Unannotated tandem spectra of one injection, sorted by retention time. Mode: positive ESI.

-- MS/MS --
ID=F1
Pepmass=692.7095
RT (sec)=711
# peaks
692.711; 999
175.135; 73
526.342; 73
554.365; 73
689.442; 72
467.309; 67
505.330; 63
226.952; 61
533.348; 61
389.246; 60
117.095; 57
679.454; 56
584.379; 55
99.085; 53
447.298; 52
598.391; 52
439.278; 52
599.385; 51
468.297; 50
525.859; 50
381.239; 47
482.313; 46
511.337; 46
490.315; 45
483.304; 43
460.303; 42
621.412; 42
89.064; 41

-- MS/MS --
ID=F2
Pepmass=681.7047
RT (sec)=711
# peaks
681.704; 999
678.197; 202
678.450; 173
678.948; 72
678.697; 68
446.284; 59
679.459; 58
562.367; 56
117.096; 54
175.135; 53
598.397; 48
555.364; 47
570.373; 46
504.330; 45
468.298; 45
540.357; 45
497.324; 44
388.245; 44
403.249; 43
475.307; 43
563.371; 42
677.949; 42
519.329; 42
667.439; 37
547.366; 37
505.335; 37
432.268; 37
460.297; 37

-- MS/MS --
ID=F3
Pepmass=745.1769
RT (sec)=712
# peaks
745.177; 999
725.496; 127
725.831; 121
438.289; 99
467.308; 88
409.268; 78
496.328; 76
525.351; 76
726.163; 75
737.499; 70
447.291; 67
505.335; 57
389.249; 55
563.372; 54
467.810; 54
117.094; 53
679.458; 53
621.415; 52
380.245; 49
554.370; 48
438.789; 39
738.502; 37
175.135; 37
726.501; 36
496.830; 36
583.389; 36
409.769; 35
525.850; 35

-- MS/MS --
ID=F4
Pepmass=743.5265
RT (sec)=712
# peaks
740.503; 999
740.172; 635
740.839; 560
741.173; 386
725.828; 373
725.494; 365
467.309; 364
438.287; 336
737.498; 315
496.330; 307
525.349; 279
447.292; 272
505.335; 256
679.453; 248
409.266; 248
621.415; 237
380.244; 213
389.248; 212
117.095; 212
726.165; 209
563.370; 175
554.370; 157
496.832; 152
175.136; 149
525.855; 142
467.811; 129
438.791; 129
738.504; 127

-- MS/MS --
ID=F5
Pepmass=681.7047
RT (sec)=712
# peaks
681.703; 999
678.446; 118
678.204; 79
678.704; 67
133.090; 53
533.347; 53
584.380; 51
678.947; 51
475.308; 51
175.135; 50
490.315; 48
562.366; 47
447.291; 42
526.341; 42
489.324; 40
679.444; 39
115.080; 39
677.949; 38
649.435; 38
117.094; 38
621.417; 37
453.290; 35
483.307; 34
446.281; 34
525.341; 34
548.850; 33
504.329; 32
606.901; 32

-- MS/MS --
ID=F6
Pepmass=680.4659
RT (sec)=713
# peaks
677.405; 999
678.201; 982
678.411; 790
677.947; 581
678.706; 383
446.284; 362
417.259; 292
548.346; 292
133.090; 289
157.124; 259
554.370; 255
497.321; 245
431.281; 230
175.136; 227
659.943; 223
606.402; 221
117.094; 220
677.705; 214
438.290; 209
511.832; 204
577.379; 203
562.371; 199
613.406; 195
447.284; 191
518.344; 191
680.471; 191
563.380; 190
678.945; 189

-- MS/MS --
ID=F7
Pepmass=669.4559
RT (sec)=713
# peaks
667.195; 999
667.444; 944
666.945; 779
667.696; 559
666.455; 477
666.204; 360
666.707; 272
226.952; 230
665.959; 161
667.940; 143
158.969; 129
447.288; 121
667.104; 115
591.385; 111
409.264; 86
656.192; 83
467.306; 82
656.696; 82
583.388; 81
569.377; 80
505.317; 75
548.869; 73
380.248; 71
439.280; 71
446.288; 69
577.372; 66
496.322; 63
504.330; 63

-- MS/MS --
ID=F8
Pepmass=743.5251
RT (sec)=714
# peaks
740.502; 999
496.329; 662
438.286; 652
737.499; 631
740.170; 600
467.308; 599
409.266; 543
740.839; 514
505.332; 476
447.293; 475
725.494; 454
389.249; 424
525.350; 416
679.457; 413
725.828; 385
380.245; 371
621.415; 354
563.376; 352
467.808; 323
741.173; 311
438.789; 285
117.094; 279
175.136; 266
554.369; 263
740.239; 250
496.830; 238
726.164; 233
525.852; 226

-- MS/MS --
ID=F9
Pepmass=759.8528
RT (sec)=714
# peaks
759.853; 999
438.288; 51
467.307; 51
489.318; 42
402.260; 42
518.342; 42
409.267; 41
460.299; 39
489.822; 36
447.292; 35
117.094; 33
496.327; 32
431.281; 31
496.833; 30
723.482; 29
375.238; 29
157.126; 29
679.457; 28
547.364; 27
737.502; 26
389.251; 26
505.333; 25
525.350; 25
621.415; 25
380.245; 24
433.277; 24
491.318; 23
175.136; 23

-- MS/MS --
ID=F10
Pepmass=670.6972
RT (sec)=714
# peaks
670.697; 999
667.444; 218
667.196; 165
667.691; 95
475.311; 57
439.280; 57
468.292; 45
497.326; 45
563.367; 45
562.365; 43
89.065; 43
504.324; 41
482.312; 41
453.296; 40
490.311; 40
151.088; 39
667.941; 39
424.269; 38
667.783; 38
482.814; 37
548.354; 37
584.379; 37
117.094; 36
511.333; 36
569.371; 35
417.269; 34
432.271; 34
226.954; 33

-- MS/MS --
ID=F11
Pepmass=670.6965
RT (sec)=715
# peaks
670.698; 999
667.439; 179
667.198; 146
667.695; 101
417.263; 66
460.301; 54
555.361; 53
446.290; 52
482.317; 52
468.303; 51
388.248; 50
584.380; 49
447.284; 47
395.248; 44
505.335; 42
117.095; 41
158.968; 41
533.342; 40
226.950; 40
525.347; 39
511.341; 38
569.383; 37
577.362; 37
620.408; 36
497.325; 36
667.777; 36
667.940; 35
666.946; 35

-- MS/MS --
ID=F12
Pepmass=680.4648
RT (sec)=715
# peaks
677.402; 999
678.199; 621
678.442; 556
678.419; 491
525.347; 379
496.327; 340
677.956; 326
540.354; 296
117.095; 279
533.346; 268
678.699; 268
453.294; 267
642.435; 262
389.246; 255
562.368; 253
467.306; 244
175.136; 243
563.372; 239
438.291; 237
541.343; 226
410.258; 217
460.300; 215
490.316; 207
99.085; 206
554.374; 199
133.089; 194
89.064; 189
680.467; 189

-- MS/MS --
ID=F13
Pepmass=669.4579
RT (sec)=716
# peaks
667.443; 999
666.948; 743
667.197; 657
226.952; 630
666.208; 498
665.954; 476
666.451; 433
667.696; 403
666.701; 301
117.095; 251
666.770; 205
525.342; 196
447.286; 196
417.264; 187
175.137; 171
667.111; 167
555.369; 155
352.833; 152
438.294; 151
446.286; 150
591.390; 150
157.125; 149
496.327; 144
504.321; 142
158.966; 141
577.381; 137
475.306; 135
389.253; 131

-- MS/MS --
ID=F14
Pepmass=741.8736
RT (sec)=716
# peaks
438.287; 999
467.308; 873
409.267; 845
496.328; 748
737.498; 660
679.459; 640
447.291; 628
525.349; 590
740.172; 576
380.247; 565
389.252; 539
505.333; 522
740.243; 478
438.790; 452
563.374; 449
583.391; 445
117.094; 443
554.372; 438
621.416; 431
496.831; 424
467.812; 393
186.127; 336
175.137; 333
525.852; 298
554.872; 295
738.502; 293
351.225; 293
409.770; 279

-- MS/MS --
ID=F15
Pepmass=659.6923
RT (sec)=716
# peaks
659.694; 999
656.441; 333
656.186; 303
656.689; 149
656.944; 82
655.932; 51
417.264; 50
562.370; 50
569.379; 49
117.093; 48
584.386; 48
525.345; 47
518.344; 46
497.323; 45
453.289; 45
657.450; 43
644.937; 43
467.302; 42
533.344; 42
511.336; 39
504.323; 38
554.369; 37
621.413; 37
467.815; 36
555.357; 35
405.246; 35
409.269; 35
541.345; 35

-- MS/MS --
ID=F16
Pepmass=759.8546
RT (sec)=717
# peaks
759.854; 999
438.289; 54
460.299; 52
467.310; 49
409.269; 46
431.283; 41
489.323; 41
525.352; 41
518.342; 38
679.463; 38
737.501; 35
723.483; 35
175.136; 34
117.095; 34
496.332; 32
402.259; 31
505.333; 29
389.253; 28
433.278; 28
447.293; 27
547.362; 26
576.383; 26
380.247; 26
491.320; 25
489.824; 25
373.237; 25
157.126; 25
665.440; 25

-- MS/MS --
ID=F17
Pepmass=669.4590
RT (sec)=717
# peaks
667.198; 999
667.443; 865
666.948; 737
666.456; 692
666.207; 624
226.954; 508
666.705; 388
665.947; 353
117.096; 302
667.704; 283
417.268; 260
157.126; 230
511.335; 221
504.332; 212
409.775; 204
438.288; 204
158.967; 201
446.289; 195
519.339; 189
667.784; 183
477.301; 180
496.328; 180
666.763; 179
461.287; 170
388.239; 166
555.370; 166
453.293; 165
468.303; 164

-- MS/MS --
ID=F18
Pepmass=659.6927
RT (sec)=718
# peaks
659.694; 999
656.187; 218
656.439; 194
656.691; 125
525.352; 61
656.944; 59
226.956; 56
540.355; 54
496.336; 53
438.285; 47
395.254; 47
117.096; 45
389.252; 45
655.936; 43
496.832; 39
388.244; 38
453.288; 36
158.971; 35
424.272; 35
446.288; 35
555.368; 35
467.812; 34
417.263; 34
489.826; 34
540.854; 34
576.391; 34
409.267; 33
563.369; 33

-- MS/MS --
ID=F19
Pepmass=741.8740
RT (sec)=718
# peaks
438.289; 999
467.308; 821
496.331; 792
409.268; 748
737.502; 662
525.351; 646
447.294; 645
679.460; 621
505.333; 594
496.832; 584
621.416; 572
554.372; 549
563.376; 542
380.247; 517
389.253; 498
467.811; 480
117.095; 448
175.136; 436
740.242; 376
525.851; 376
438.791; 335
583.392; 323
186.127; 307
313.200; 290
351.229; 276
738.507; 275
612.414; 270
740.169; 257

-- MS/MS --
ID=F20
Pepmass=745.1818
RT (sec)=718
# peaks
745.182; 999
438.289; 89
467.310; 86
496.332; 71
409.269; 69
525.353; 67
737.502; 61
447.294; 61
679.462; 58
380.248; 52
505.336; 51
389.252; 50
621.419; 48
467.812; 45
554.374; 44
563.379; 41
117.095; 40
438.794; 37
496.833; 35
583.394; 34
409.772; 33
525.854; 31
554.874; 31
175.136; 31
351.228; 27
738.504; 27
186.127; 25
612.411; 23

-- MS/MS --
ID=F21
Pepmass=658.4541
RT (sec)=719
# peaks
656.191; 999
656.439; 783
655.945; 772
656.686; 338
656.942; 288
453.296; 217
504.330; 205
467.310; 196
431.286; 167
569.884; 157
511.331; 155
497.323; 146
562.368; 134
496.328; 127
512.336; 127
216.927; 125
621.412; 125
563.368; 119
226.954; 113
389.248; 113
569.385; 112
438.288; 109
87.051; 108
554.373; 107
593.385; 104
482.328; 104
447.298; 103
117.096; 102

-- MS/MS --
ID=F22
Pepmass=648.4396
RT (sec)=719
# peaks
648.438; 999
645.184; 638
645.433; 570
645.688; 344
644.936; 299
645.938; 221
646.426; 87
496.329; 79
226.956; 61
646.185; 55
612.421; 54
554.370; 53
634.182; 49
518.348; 45
577.382; 44
583.893; 43
438.293; 41
526.338; 41
467.314; 40
117.096; 38
634.427; 38
431.281; 38
460.306; 37
591.383; 37
525.352; 37
380.250; 34
621.412; 34
563.379; 34

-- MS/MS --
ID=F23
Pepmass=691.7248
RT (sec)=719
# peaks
689.445; 999
671.205; 855
496.329; 826
583.391; 797
691.727; 755
439.284; 712
117.095; 704
467.310; 697
526.348; 673
505.332; 631
409.268; 626
447.294; 624
175.137; 617
621.414; 585
438.287; 524
518.348; 507
491.306; 495
607.402; 492
226.952; 480
583.888; 465
380.250; 456
389.256; 456
671.453; 456
679.463; 443
681.439; 434
429.295; 429
612.412; 424
89.065; 421

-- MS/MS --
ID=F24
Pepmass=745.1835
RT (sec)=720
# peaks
745.183; 999
467.313; 77
496.333; 74
438.291; 74
409.271; 71
737.505; 61
525.353; 57
447.296; 56
679.460; 53
389.254; 51
380.249; 50
621.421; 46
505.336; 46
554.374; 43
496.835; 42
563.378; 42
117.096; 39
467.815; 38
438.793; 36
525.855; 33
583.395; 31
186.128; 29
409.771; 28
175.137; 28
554.877; 26
351.229; 26
738.507; 26
313.201; 23

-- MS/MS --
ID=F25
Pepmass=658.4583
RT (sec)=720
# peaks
656.443; 999
656.191; 714
655.946; 454
656.692; 364
175.136; 216
583.894; 199
627.428; 199
525.354; 188
655.429; 188
226.955; 185
460.301; 172
555.373; 170
482.311; 163
410.262; 162
489.328; 157
468.302; 156
554.373; 156
656.935; 154
447.295; 151
541.350; 151
512.327; 149
446.285; 146
233.179; 144
621.423; 144
424.277; 143
467.306; 138
569.381; 136
439.275; 135

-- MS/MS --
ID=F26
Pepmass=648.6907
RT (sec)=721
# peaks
648.689; 999
645.187; 435
645.436; 325
645.687; 263
496.336; 99
645.935; 98
646.423; 97
646.934; 66
525.357; 65
402.261; 61
438.289; 61
424.279; 60
453.293; 58
388.248; 55
460.309; 55
133.088; 54
644.937; 54
547.368; 52
117.095; 49
359.226; 49
417.276; 48
635.419; 48
641.432; 45
577.382; 45
576.383; 42
395.252; 42
518.349; 41
540.362; 38

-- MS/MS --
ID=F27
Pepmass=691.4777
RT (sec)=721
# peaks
670.952; 999
691.470; 886
496.333; 817
671.209; 783
525.352; 640
409.269; 529
226.954; 527
670.457; 527
467.309; 513
671.451; 498
679.460; 493
438.289; 465
496.835; 453
689.452; 443
489.325; 424
380.251; 422
554.377; 414
583.396; 397
554.875; 384
157.126; 376
117.097; 367
447.299; 367
576.384; 367
670.717; 367
497.333; 364
505.329; 362
612.419; 354
175.138; 350

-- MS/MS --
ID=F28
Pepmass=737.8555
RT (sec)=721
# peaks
467.312; 999
438.289; 833
505.337; 828
447.295; 825
117.096; 789
525.355; 777
679.461; 777
621.421; 727
389.255; 713
496.334; 711
563.378; 708
175.136; 674
409.269; 666
380.249; 625
554.378; 499
186.128; 470
157.127; 425
233.179; 423
351.230; 409
99.086; 337
583.396; 336
226.955; 314
313.202; 311
496.837; 293
554.875; 280
115.081; 277
467.813; 277
438.795; 264

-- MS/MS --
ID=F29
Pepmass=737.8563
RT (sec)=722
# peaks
438.290; 999
467.313; 863
505.337; 861
447.297; 847
117.096; 834
409.271; 813
389.254; 769
175.137; 767
496.334; 723
621.420; 663
679.465; 656
380.250; 640
563.380; 598
554.376; 582
525.357; 559
233.179; 486
186.127; 386
583.394; 371
467.819; 365
157.124; 313
157.110; 313
735.458; 297
496.836; 293
115.080; 292
525.859; 291
438.794; 288
409.773; 270
554.875; 264

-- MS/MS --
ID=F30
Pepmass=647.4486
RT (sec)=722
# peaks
645.186; 999
644.936; 970
645.435; 673
645.690; 537
647.440; 422
645.937; 245
431.285; 171
467.310; 163
409.267; 154
447.294; 153
117.094; 139
554.377; 133
525.353; 123
460.305; 120
547.371; 118
175.137; 111
497.332; 102
605.411; 102
518.850; 100
496.334; 98
433.283; 96
424.275; 96
438.784; 93
496.838; 92
511.341; 92
621.422; 92
533.857; 89
540.365; 88

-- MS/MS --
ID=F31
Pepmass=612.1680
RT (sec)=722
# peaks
612.169; 999
87.049; 71
135.009; 60
446.285; 55
409.271; 54
226.954; 49
591.402; 45
174.955; 43

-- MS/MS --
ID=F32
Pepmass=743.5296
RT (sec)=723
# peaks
467.312; 999
438.291; 899
496.331; 841
447.296; 813
737.504; 813
679.461; 794
525.353; 740
409.269; 738
505.336; 643
621.420; 638
563.377; 622
380.249; 602
554.373; 592
389.253; 557
117.095; 510
496.835; 456
175.137; 439
467.813; 428
525.854; 404
438.792; 396
583.394; 370
738.508; 370
409.771; 363
554.878; 341
233.179; 304
740.499; 301
351.227; 297
186.128; 293

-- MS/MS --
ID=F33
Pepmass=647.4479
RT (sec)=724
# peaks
645.439; 999
645.181; 825
644.930; 801
645.681; 265
380.250; 263
438.291; 249
496.333; 240
431.277; 216
496.838; 205
467.309; 203
547.369; 177
525.357; 170
583.396; 167
554.371; 165
461.292; 163
175.136; 148
351.233; 143
504.326; 142
547.869; 141
439.288; 137
562.377; 133
497.325; 130
584.387; 130
576.390; 129
395.257; 124
468.310; 123
554.872; 123
525.846; 122

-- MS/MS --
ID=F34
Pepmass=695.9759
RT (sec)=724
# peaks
695.971; 999
692.717; 952
692.966; 942
692.465; 631
693.218; 502
693.468; 391
681.463; 172
681.967; 124
681.707; 122
226.956; 119
497.327; 99
583.395; 94
526.347; 93
505.337; 91
410.266; 85
682.216; 85
613.404; 79
554.368; 79
438.294; 76
158.970; 73
525.350; 71
381.241; 69
409.270; 67
447.296; 66
693.975; 65
659.439; 63
467.313; 63
641.434; 63

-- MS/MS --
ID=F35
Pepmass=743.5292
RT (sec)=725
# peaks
438.290; 999
467.310; 879
737.502; 823
409.269; 797
496.331; 791
447.295; 781
679.462; 739
525.353; 676
505.336; 634
621.421; 588
380.249; 524
554.372; 521
563.379; 512
117.096; 503
389.251; 503
467.811; 449
496.832; 432
438.792; 408
175.136; 386
583.396; 385
525.854; 354
738.507; 315
680.461; 309
157.107; 286
740.500; 284
409.769; 278
554.873; 277
186.128; 264

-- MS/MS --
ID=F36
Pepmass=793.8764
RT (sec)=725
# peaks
793.880; 999
745.180; 133
744.848; 97
745.516; 86
482.313; 59
511.338; 55
117.095; 54
409.270; 52
453.300; 48
395.253; 46
424.276; 43
496.332; 43
737.503; 42
380.249; 42
438.290; 40
447.294; 40
467.313; 39
569.381; 38
496.837; 38
745.852; 37
540.357; 35
679.459; 34
563.380; 34
366.232; 33
438.795; 33
554.374; 32
709.464; 31
419.267; 31

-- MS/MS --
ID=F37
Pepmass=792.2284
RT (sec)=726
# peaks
744.845; 999
745.184; 769
117.095; 698
745.517; 671
467.309; 557
447.296; 529
175.136; 523
438.290; 472
233.176; 468
186.127; 453
540.356; 436
419.259; 428
745.849; 428
737.503; 413
453.292; 391
409.270; 383
505.338; 381
482.317; 378
424.279; 377
496.334; 375
525.355; 371
511.339; 350
157.125; 349
563.379; 343
389.252; 341
767.511; 330
453.804; 325
679.461; 325

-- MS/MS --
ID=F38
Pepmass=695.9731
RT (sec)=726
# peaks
695.971; 999
692.965; 800
692.713; 758
692.462; 511
693.213; 382
693.468; 205
681.713; 198
681.959; 182
496.326; 154
226.957; 153
438.289; 136
409.266; 125
681.456; 113
554.369; 105
525.350; 104
380.246; 99
642.428; 91
682.211; 90
117.096; 80
583.404; 80
659.447; 76
410.260; 73
158.970; 72
467.311; 72
449.277; 68
395.251; 67
439.274; 67
461.292; 67

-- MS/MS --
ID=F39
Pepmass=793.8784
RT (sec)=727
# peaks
793.880; 999
745.181; 120
744.850; 88
745.516; 78
424.275; 60
395.252; 56
117.096; 53
467.310; 52
482.315; 49
453.294; 48
496.332; 46
540.359; 46
409.270; 45
175.138; 44
380.247; 43
447.292; 43
525.354; 42
737.502; 41
511.342; 40
438.288; 40
569.383; 37
511.839; 35
679.466; 34
709.477; 33
767.512; 33
525.858; 32
563.374; 31
419.263; 30

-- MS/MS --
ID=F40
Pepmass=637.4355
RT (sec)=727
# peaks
637.434; 999
634.429; 253
634.181; 203
633.927; 173
226.954; 152
634.680; 130
634.934; 93
496.336; 83
554.381; 80
158.968; 78
467.812; 74
447.299; 71
583.391; 71
438.291; 68
438.800; 65
525.357; 64
467.311; 60
87.050; 59
635.410; 55
389.255; 51
175.137; 51
90.980; 49
563.377; 49
482.319; 49
409.271; 47
468.304; 47
468.816; 46
380.252; 43

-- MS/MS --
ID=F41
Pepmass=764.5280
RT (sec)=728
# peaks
764.530; 999
745.182; 452
744.849; 373
745.515; 286
745.849; 118
760.861; 114
438.290; 100
496.331; 98
447.295; 95
409.270; 94
467.310; 85
525.354; 79
737.506; 78
554.371; 76
496.836; 74
505.335; 72
380.250; 63
117.095; 59
409.771; 58
621.419; 56
467.811; 55
563.377; 51
679.462; 50
175.136; 49
525.855; 49
746.186; 48
761.196; 47
371.247; 47

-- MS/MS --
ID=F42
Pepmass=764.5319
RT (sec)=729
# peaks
764.531; 999
745.183; 315
744.848; 252
745.517; 233
496.335; 99
438.291; 96
467.311; 92
737.507; 89
409.271; 87
745.854; 84
505.337; 81
447.295; 75
389.254; 72
679.466; 65
760.865; 64
554.373; 62
525.352; 61
438.798; 57
496.836; 56
621.420; 55
563.379; 51
175.137; 48
612.418; 47
467.816; 46
409.770; 46
117.095; 45
380.249; 44
233.178; 39

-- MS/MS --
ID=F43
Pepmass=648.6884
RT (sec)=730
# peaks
648.689; 999
117.095; 64
438.288; 61
467.310; 52
519.330; 48
460.300; 48
409.271; 47
380.247; 43
496.329; 42
402.258; 40
621.415; 40
447.296; 38
606.399; 36
583.393; 36
438.789; 35
467.815; 35
453.297; 35
460.805; 32
461.288; 30
554.377; 30
518.342; 29
489.830; 29
646.935; 29
175.136; 28
525.357; 28
576.390; 28
389.255; 27
551.343; 27

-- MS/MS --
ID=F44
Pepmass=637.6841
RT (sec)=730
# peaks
637.683; 999
634.425; 147
634.179; 124
409.268; 97
634.678; 96
496.331; 91
226.954; 90
438.287; 87
467.313; 80
438.792; 77
525.352; 72
447.287; 67
389.250; 63
505.335; 60
555.367; 60
634.921; 60
175.137; 55
583.401; 55
496.835; 53
526.351; 53
621.417; 53
563.376; 52
158.969; 50
115.082; 50
117.096; 46
424.277; 46
482.312; 44
439.285; 41

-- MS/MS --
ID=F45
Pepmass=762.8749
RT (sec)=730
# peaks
759.858; 999
759.523; 746
760.192; 686
760.526; 382
745.181; 279
744.849; 210
438.290; 195
496.335; 176
745.517; 154
467.313; 140
760.859; 125
117.096; 118
447.292; 105
389.254; 104
175.138; 103
409.268; 102
679.463; 101
525.353; 99
737.506; 95
621.415; 84
563.376; 80
380.249; 80
438.789; 79
505.336; 79
525.853; 78
583.398; 76
554.377; 74
233.178; 73

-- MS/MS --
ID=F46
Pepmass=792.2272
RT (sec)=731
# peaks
453.295; 999
117.095; 853
175.137; 833
389.254; 686
233.178; 673
540.358; 672
467.311; 614
525.355; 614
424.274; 613
157.128; 608
511.336; 608
482.317; 594
767.517; 590
554.375; 563
709.471; 563
744.842; 560
438.293; 551
419.266; 534
535.345; 534
737.500; 522
447.297; 496
679.460; 489
505.333; 483
651.428; 478
593.387; 472
496.336; 468
186.128; 452
409.270; 451

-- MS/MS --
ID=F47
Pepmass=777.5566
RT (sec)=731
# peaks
175.137; 999
774.535; 917
489.323; 818
438.289; 797
774.200; 797
774.873; 795
518.349; 750
117.096; 740
186.128; 723
99.085; 720
460.304; 689
115.080; 686
665.448; 684
467.306; 676
402.260; 662
496.333; 662
549.362; 659
737.510; 653
157.128; 638
431.281; 611
621.421; 590
447.290; 579
505.335; 540
389.254; 508
525.353; 506
375.236; 490
679.462; 470
233.177; 436

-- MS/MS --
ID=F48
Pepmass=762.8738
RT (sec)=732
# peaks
759.854; 999
759.519; 750
760.190; 721
760.522; 363
745.179; 306
744.846; 242
467.308; 171
745.512; 163
737.505; 157
117.095; 153
760.857; 153
496.332; 151
525.353; 135
447.293; 132
409.272; 125
438.289; 125
505.335; 124
175.136; 122
563.380; 117
554.375; 111
679.456; 110
389.250; 110
621.420; 107
186.128; 95
467.809; 87
380.248; 86
438.788; 84
554.873; 75

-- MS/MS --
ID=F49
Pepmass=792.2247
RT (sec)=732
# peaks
117.095; 999
175.136; 880
482.315; 874
745.177; 700
424.274; 683
157.125; 678
438.290; 674
540.363; 668
467.313; 615
737.500; 615
511.340; 589
453.293; 566
419.263; 559
621.417; 547
233.178; 533
496.332; 519
744.846; 517
505.333; 483
679.462; 473
99.084; 467
409.268; 455
569.379; 442
389.255; 440
496.834; 416
525.354; 408
709.475; 390
563.378; 387
511.834; 374

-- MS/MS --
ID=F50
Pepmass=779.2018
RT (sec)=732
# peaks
779.203; 999
460.304; 74
496.331; 63
438.289; 56
117.095; 54
518.342; 54
447.294; 53
491.320; 53
467.311; 51
679.459; 49
157.126; 48
431.280; 45
409.265; 43
737.499; 41
776.772; 39
489.326; 39
563.377; 38
525.348; 37
99.085; 37
380.249; 36
402.261; 36
621.419; 35
460.804; 35
547.360; 34
186.127; 31
505.336; 31
375.237; 31
777.022; 31

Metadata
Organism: Mus musculus
Acquired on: impact
Sample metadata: method: LC-MS C18 positive ESI, maXis Impact; infection phase: post; material: feces; latitude and longitude as deposited: 32.84 N, 117.26 W; extract: 50% methanol; time: day 35 post-infection; treatment: uninfected control; health: healthy
